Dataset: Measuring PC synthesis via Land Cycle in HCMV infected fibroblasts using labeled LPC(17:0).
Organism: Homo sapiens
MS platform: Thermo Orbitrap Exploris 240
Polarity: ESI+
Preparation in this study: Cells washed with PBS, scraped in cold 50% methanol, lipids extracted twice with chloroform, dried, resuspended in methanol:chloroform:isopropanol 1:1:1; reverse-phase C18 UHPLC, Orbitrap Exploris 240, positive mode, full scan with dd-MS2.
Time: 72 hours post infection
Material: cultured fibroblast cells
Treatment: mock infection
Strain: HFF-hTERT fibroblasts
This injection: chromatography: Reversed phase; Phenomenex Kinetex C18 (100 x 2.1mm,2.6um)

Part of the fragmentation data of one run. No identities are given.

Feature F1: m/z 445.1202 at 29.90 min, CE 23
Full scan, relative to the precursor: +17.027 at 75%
large (over 15%): m/z 102.952 / 120.940 / 202.089 / 359.029 / 368.688 / 372.448 / 435.296 / 441.758

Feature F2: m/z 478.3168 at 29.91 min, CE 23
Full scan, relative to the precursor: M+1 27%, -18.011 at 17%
large (over 15%): m/z 57.946 / 59.932 / 129.942 / 185.202 / 239.932

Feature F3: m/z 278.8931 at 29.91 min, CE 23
large (over 15%): m/z 80.948 / 103.920 / 104.049

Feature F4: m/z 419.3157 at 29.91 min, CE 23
large (over 15%): m/z 146.029 / 186.067 / 202.089 / 324.837 / 330.975

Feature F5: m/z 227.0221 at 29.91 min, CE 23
large (over 15%): m/z 91.088 / 126.032 / 190.774 / 194.788 / 218.744

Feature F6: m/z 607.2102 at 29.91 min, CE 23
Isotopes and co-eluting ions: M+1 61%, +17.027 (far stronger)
large (over 15%): m/z 102.013 / 106.885 / 261.131 / 287.146 / 303.138 / 374.194

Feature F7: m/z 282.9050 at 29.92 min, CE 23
large (over 15%): m/z 86.936 / 125.895 / 166.102 / 235.853 / 257.173

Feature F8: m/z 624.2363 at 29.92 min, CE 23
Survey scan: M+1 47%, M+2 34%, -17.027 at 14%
large (over 15%): m/z 129.107 / 140.021 / 157.116 / 195.177 / 202.066 / 328.230 / 391.205 / 406.441 / 479.749 / 484.964 / 553.512

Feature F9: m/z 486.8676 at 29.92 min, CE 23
large (over 15%): m/z 55.546 / 63.562 / 75.596 / 85.686 / 99.950 / 103.308 / 167.497 / 259.724

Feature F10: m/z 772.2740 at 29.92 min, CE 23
large (over 15%): m/z 118.005 / 120.987 / 176.976 / 202.066 / 260.313 / 295.104 / 335.390 / 338.766 / 369.123 / 515.359

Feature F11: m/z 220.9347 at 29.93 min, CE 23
large (over 15%): m/z 71.022 / 77.973 / 88.973 / 90.977 / 94.109 / 123.145 / 139.116 / 151.108 / 194.146

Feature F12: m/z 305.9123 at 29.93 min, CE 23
large (over 15%): m/z 68.076 / 70.669 / 78.121 / 84.106 / 84.216 / 84.679 / 118.705 / 219.230 / 267.465

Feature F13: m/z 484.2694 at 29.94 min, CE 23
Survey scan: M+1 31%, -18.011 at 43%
large (over 15%): m/z 52.927 / 192.218 / 213.088 / 232.214 / 269.084 / 288.021 / 484.275

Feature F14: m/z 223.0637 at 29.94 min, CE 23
large (over 15%): m/z 223.063
small (up to 15%): m/z 147.945

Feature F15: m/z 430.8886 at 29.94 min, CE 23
large (over 15%): m/z 61.924 / 133.964 / 157.023 / 196.813 / 277.819 / 343.016 / 359.026 / 361.027

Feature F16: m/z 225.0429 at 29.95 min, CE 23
large (over 15%): m/z 137.924 / 155.910 / 159.080 / 221.153 / 225.043

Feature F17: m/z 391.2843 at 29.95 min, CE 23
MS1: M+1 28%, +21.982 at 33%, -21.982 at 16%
large (over 15%): m/z 53.404 / 60.152 / 63.388 / 87.159 / 87.398 / 91.275 / 197.896 / 362.134

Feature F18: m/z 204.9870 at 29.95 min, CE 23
large (over 15%): m/z 204.987
small (up to 15%): m/z 88.879 / 161.038

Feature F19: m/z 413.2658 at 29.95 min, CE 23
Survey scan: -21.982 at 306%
large (over 15%): m/z 228.937 / 393.842 / 413.265
small (up to 15%): m/z 50.030 / 172.026 / 182.139 / 189.176

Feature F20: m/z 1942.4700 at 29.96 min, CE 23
large (over 15%): m/z 211.482 / 219.928 / 226.496 / 237.252 / 286.695 / 447.244 / 505.868 / 700.855

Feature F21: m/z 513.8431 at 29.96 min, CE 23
large (over 15%): m/z 63.925 / 116.995 / 124.103 / 131.836 / 136.133 / 168.199 / 171.023 / 184.852 / 202.066 / 279.918 / 396.816 / 440.678

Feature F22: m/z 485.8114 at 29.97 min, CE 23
large (over 15%): m/z 78.886 / 94.945 / 110.886 / 139.182 / 201.158 / 322.971 / 470.338

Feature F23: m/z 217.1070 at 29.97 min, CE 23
large (over 15%): m/z 61.916 / 94.043 / 217.106

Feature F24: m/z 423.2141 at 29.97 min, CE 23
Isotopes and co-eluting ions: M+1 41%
large (over 15%): m/z 423.214
small (up to 15%): m/z 69.069 / 86.991 / 103.907 / 103.912 / 117.930 / 123.133 / 183.867 / 337.312

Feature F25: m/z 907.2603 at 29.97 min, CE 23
large (over 15%): m/z 98.105 / 202.089 / 263.820 / 295.137 / 355.071 / 374.332 / 430.090 / 706.794 / 801.906

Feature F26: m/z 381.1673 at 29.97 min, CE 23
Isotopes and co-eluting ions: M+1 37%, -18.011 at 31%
large (over 15%): m/z 381.167
small (up to 15%): m/z 170.865 / 242.189 / 250.060 / 265.786 / 341.073

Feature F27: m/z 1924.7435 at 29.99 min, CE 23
large (over 15%): m/z 195.013 / 202.121 / 254.728 / 481.399 / 816.893 / 960.139 / 968.000 / 1563.209

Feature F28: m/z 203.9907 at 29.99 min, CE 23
large (over 15%): m/z 46.929 / 88.978 / 202.089 / 203.990
small (up to 15%): m/z 106.092 / 126.161 / 152.969 / 176.208 / 198.865

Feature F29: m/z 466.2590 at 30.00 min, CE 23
large (over 15%): m/z 75.910 / 93.001 / 95.051 / 123.894 / 222.061 / 305.322 / 345.852 / 413.489 / 442.866

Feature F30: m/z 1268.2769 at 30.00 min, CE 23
large (over 15%): m/z 202.089 / 255.826 / 545.251 / 702.269

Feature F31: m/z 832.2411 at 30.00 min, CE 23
large (over 15%): m/z 221.085 / 239.095 / 299.062 / 355.069 / 415.035
small (up to 15%): m/z 108.967 / 281.051 / 426.062 / 429.089 / 721.713 / 775.179

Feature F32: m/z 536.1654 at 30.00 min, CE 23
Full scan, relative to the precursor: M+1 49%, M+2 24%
large (over 15%): m/z 58.920 / 77.076 / 140.856 / 243.933 / 281.050 / 299.062 / 415.036 / 417.195 / 503.105
